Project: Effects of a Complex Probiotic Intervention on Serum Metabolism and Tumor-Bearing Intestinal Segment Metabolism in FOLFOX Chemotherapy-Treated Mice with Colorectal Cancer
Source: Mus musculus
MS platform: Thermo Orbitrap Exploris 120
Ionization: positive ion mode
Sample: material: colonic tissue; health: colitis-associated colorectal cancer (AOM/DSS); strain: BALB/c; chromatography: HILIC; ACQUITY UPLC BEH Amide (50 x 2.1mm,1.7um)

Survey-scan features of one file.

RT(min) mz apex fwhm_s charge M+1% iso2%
0.12 114.066 1.0e6 5 - - -
0.20 651.139 8.8e5 2 1 34 -
0.20 649.124 7.6e5 2 1 52 -
0.21 395.055 1.2e6 3 1 19 -
0.21 654.452 8.5e5 3 - - -
0.25 460.293 6.9e5 3 - - -
0.26 654.566 3.5e6 3 - - -
0.26 706.597 3.5e6 3 - - -
0.26 658.540 3.3e6 3 - - -
0.26 632.525 3.1e6 3 - - -
0.26 650.535 3.0e6 3 - - -
0.26 704.582 2.9e6 3 1 50 -
0.26 309.242 2.6e6 2 - - -
0.26 684.556 2.6e6 4 1 40 -
0.26 447.383 2.1e6 3 - - -
0.26 657.483 1.7e6 3 - - -
0.26 874.785 1.7e6 3 - - -
0.26 682.595 1.6e6 3 - - -
0.26 114.066 1.4e6 6 - - -
0.27 445.367 3.0e6 3 1 34 -
0.27 423.325 1.5e6 3 - - -
0.27 427.357 1.4e6 3 - - -
0.27 424.329 1.2e6 3 - - -
0.27 313.273 1.2e6 3 - - -
0.27 311.259 8.8e5 3 - - -
0.27 364.342 5.1e5 4 - - -
0.28 350.305 3.5e6 3 - - -
0.28 308.243 3.3e6 4 - - -
0.28 581.239 2.3e6 2 - - -
0.28 438.378 1.9e6 3 - - -
0.28 395.364 1.6e6 3 - - -
0.28 452.393 1.2e6 2 - - -
0.28 380.337 1.2e6 2 - - -
0.28 369.349 1.0e6 3 - - -
0.28 394.353 7.6e5 3 - - -
0.29 326.253 3.5e6 2 - - -
0.29 338.253 3.2e6 3 - - -
0.29 324.237 2.8e6 3 - - -
0.29 526.431 2.4e6 5 - - -
0.29 540.447 1.6e6 7 - - -
0.29 268.211 1.4e6 3 - - -
0.30 309.227 2.2e6 5 - - -
0.30 370.279 1.5e6 3 - - -
0.30 823.542 1.4e6 5 - - -
0.30 844.524 1.2e6 5 1 60 -
0.32 84.621 3.4e6 2 - - -
0.32 774.541 3.1e6 3 1 55 -
0.32 716.558 3.0e6 2 - - -
0.32 87.512 2.4e6 2 - - -
0.32 776.557 2.0e6 2 - - -
0.32 794.567 1.5e6 4 - - -
0.32 184.073 1.4e6 2 - - -
0.32 692.558 1.2e6 3 - - -
0.32 728.556 8.4e5 3 - - -
0.33 742.536 2.2e6 5 1 55 -
0.33 824.555 1.7e6 5 1 41 -
0.33 716.521 1.6e6 3 - - -
0.33 728.521 1.4e6 5 - - -
0.33 702.542 8.8e5 3 - - -
0.34 822.537 2.6e6 5 - - -
0.34 251.185 2.5e6 5 - - -
0.34 770.509 1.8e6 4 - - -
0.34 203.081 1.7e6 5 - - -
0.34 165.051 1.3e6 3 - - -
0.34 772.524 1.3e6 4 - - -
0.34 543.382 5.7e5 3 - - -
0.34 263.142 3.9e5 5 - - -
0.35 228.196 3.5e6 5 - - -
0.35 83.060 2.3e6 22 - - -
0.35 259.151 1.7e6 4 - - -
0.35 273.167 8.5e5 5 - - -
0.35 467.276 7.9e5 4 - - -
0.35 523.244 5.7e5 3 - - -
0.35 158.165 5.6e5 4 - - -
0.35 507.269 5.2e5 3 - - -
0.35 275.125 4.5e5 4 - - -
0.35 317.194 4.4e5 4 - - -
0.35 186.149 4.3e5 5 - - -
0.35 231.170 4.0e5 4 - - -
0.35 120.080 3.6e5 4 - - -
0.36 237.169 3.6e6 5 1 14 -
0.36 132.102 1.7e6 7 - - -
0.36 193.143 1.1e6 5 - - -
0.36 301.119 1.1e6 3 - - -
0.36 215.125 5.9e5 4 - - -
0.36 836.544 5.8e5 4 1 55 -
0.36 565.366 5.7e5 5 - - -
0.36 517.367 5.4e5 5 - - -
0.36 438.197 5.4e5 3 - - -
0.36 202.086 5.3e5 4 - - -
0.36 603.327 5.2e5 3 - - -
0.36 814.562 4.9e5 7 - - -
0.36 617.343 4.7e5 3 - - -
0.36 886.558 4.5e5 3 - - -
0.36 394.258 4.5e5 3 - - -
0.36 250.178 4.4e5 3 - - -
0.36 812.545 4.0e5 5 - - -
0.36 194.115 3.8e5 3 - - -
0.36 545.399 3.4e5 3 - - -
0.36 583.280 3.0e5 3 - - -
0.36 628.195 2.9e5 3 - - -
0.36 567.382 2.9e5 3 - - -
0.36 200.164 2.9e5 3 - - -
0.36 860.543 2.6e5 4 - - -
0.37 166.050 2.5e6 3 - - -
0.37 114.066 1.8e6 5 - - -
0.37 281.149 1.3e6 4 - - -
0.37 251.139 1.1e6 4 - - -
0.37 295.165 7.3e5 3 - - -
0.37 136.062 7.0e5 4 - - -
0.37 122.081 7.0e5 5 - - -
0.37 350.207 6.7e5 3 - - -
0.37 371.183 5.8e5 3 - - -
0.37 349.200 5.6e5 4 - - -
0.37 330.238 5.2e5 4 - - -
0.37 337.273 4.9e5 4 - - -
0.37 366.227 4.6e5 3 - - -
0.37 126.102 4.4e5 7 - - -
0.37 219.113 4.2e5 4 - - -
0.37 193.064 4.0e5 3 - - -
0.37 88.050 3.9e5 4 - - -
0.37 99.055 3.8e5 8 - - -
0.37 234.133 3.3e5 3 - - -
0.37 319.152 3.0e5 3 - - -
0.37 155.107 2.9e5 3 - - -
0.37 159.091 2.6e5 3 - - -
0.38 285.076 3.3e6 3 1 17 -
0.38 281.196 3.3e6 5 - - -
0.38 316.223 3.0e6 5 1 21 -
0.38 245.136 1.9e6 5 - - -
0.38 72.081 1.4e6 5 - - -
0.38 179.128 1.4e6 4 - - -
0.38 298.222 1.3e6 6 - - -
0.38 137.071 9.9e5 4 - - -
0.38 231.058 9.8e5 5 - - -
0.38 321.242 9.6e5 3 - - -
0.38 349.274 9.4e5 5 - - -
0.38 255.065 9.3e5 3 - - -
0.38 326.305 9.3e5 3 - - -
0.38 247.053 8.5e5 5 - - -
0.38 201.110 7.9e5 5 - - -
0.38 270.191 7.8e5 7 - - -
0.38 303.178 7.3e5 5 - - -
0.38 324.289 7.1e5 3 - - -
0.38 168.065 7.0e5 5 - - -
0.38 246.069 7.0e5 7 - - -
0.38 381.312 6.9e5 4 - - -
0.38 261.110 6.0e5 5 - - -
0.38 161.071 5.9e5 5 - - -
0.38 179.070 5.8e5 3 - - -
0.38 148.039 5.8e5 4 - - -
0.38 334.179 5.3e5 5 - - -
0.38 348.290 4.9e5 3 - - -
0.38 190.050 4.8e5 4 - - -
0.38 320.163 4.3e5 6 - - -
0.38 159.055 4.0e5 4 - - -
0.38 158.117 3.5e5 3 - - -
0.38 90.091 3.5e5 15 - - -
0.38 214.047 3.4e5 3 - - -
0.38 174.079 3.3e5 3 - - -
0.38 139.086 2.7e5 3 - - -
0.38 177.102 2.6e5 3 - - -
0.39 175.086 2.5e6 4 - - -
0.39 356.254 2.4e6 3 - - -
0.39 346.233 2.4e6 3 - - -
0.39 235.111 2.3e6 3 - - -
0.39 199.086 1.8e6 3 - - -
0.39 288.192 1.5e6 5 - - -
0.39 347.230 1.1e6 2 - - -
0.39 158.060 1.1e6 5 - - -
0.39 276.134 1.0e6 4 - - -
0.39 342.248 1.0e6 5 - - -
0.39 252.157 9.2e5 2 - - -
0.39 171.138 8.6e5 3 - - -
0.39 114.091 8.4e5 4 - - -
0.39 261.069 8.3e5 3 - - -
0.39 192.065 8.3e5 3 - - -
0.39 308.160 8.1e5 3 - - -
0.39 265.064 7.8e5 5 - - -
0.39 187.144 7.5e5 3 - - -
0.39 363.205 7.4e5 2 - - -
0.39 174.055 7.2e5 5 - - -
0.39 408.195 6.3e5 3 - - -
0.39 124.087 5.5e5 4 - - -
0.39 205.060 5.2e5 3 - - -
0.39 215.139 5.2e5 3 - - -
0.39 157.076 5.0e5 9 - - -
0.39 314.217 4.8e5 4 - - -
0.39 146.060 4.7e5 9 - - -
0.39 226.165 4.5e5 6 - - -
0.39 319.226 4.1e5 11 - - -
0.39 472.312 4.0e5 3 - - -
0.39 380.218 3.7e5 3 - - -
0.39 103.075 3.3e5 4 - - -
0.40 445.233 3.3e6 3 - - -
0.40 267.180 2.8e6 3 - - -
0.40 231.120 1.9e6 3 - - -
0.40 116.070 1.5e6 5 - - -
0.40 229.154 1.1e6 3 - - -
0.40 303.231 1.1e6 3 - - -
